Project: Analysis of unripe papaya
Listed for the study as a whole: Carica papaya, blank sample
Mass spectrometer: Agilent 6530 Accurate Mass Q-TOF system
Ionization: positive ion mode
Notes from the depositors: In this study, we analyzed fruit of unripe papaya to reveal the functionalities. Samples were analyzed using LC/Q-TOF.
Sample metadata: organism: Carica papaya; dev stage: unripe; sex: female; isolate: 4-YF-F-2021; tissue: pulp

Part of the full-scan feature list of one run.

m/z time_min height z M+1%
122.953 3.18 1.9e3 - -
151.936 3.18 1.5e3 - -
111.996 3.19 1.6e3 - -
145.037 3.19 2.7e3 - -
261.120 3.19 1.3e3 - -
266.122 3.21 1.6e3 - -
129.019 3.22 1.3e3 - -
122.964 3.23 1.6e3 - -
130.967 3.23 1.3e3 - -
187.009 3.24 1.5e3 - -
151.095 3.24 3.2e3 - -
180.086 3.24 1.8e3 - -
198.098 3.24 1.3e3 - -
199.047 3.25 2.0e3 - -
128.955 3.25 1.3e3 - -
87.100 3.25 2.2e3 - -
259.029 3.26 3.7e3 1 30
156.980 3.26 2.8e3 - -
217.116 3.26 1.8e3 - -
184.028 3.26 1.4e3 - -
113.964 3.27 1.6e3 - -
136.024 3.27 1.3e3 - -
342.139 3.28 1.9e3 - -
189.122 3.28 1.4e3 - -
299.121 3.29 2.3e3 - -
203.136 3.29 1.3e3 - -
203.048 3.31 1.4e3 - -
151.949 3.31 1.5e3 - -
180.086 3.31 2.2e3 - -
128.951 3.35 1.4e3 - -
130.085 3.36 1.3e3 - -
182.981 3.37 1.5e3 - -
185.062 3.37 1.5e3 - -
185.065 3.38 1.9e3 - -
166.048 3.38 1.3e3 - -
202.998 3.38 1.6e3 - -
158.004 3.39 1.6e3 - -
365.188 3.39 1.4e3 - -
111.010 3.40 2.2e3 - -
198.096 3.40 1.8e3 - -
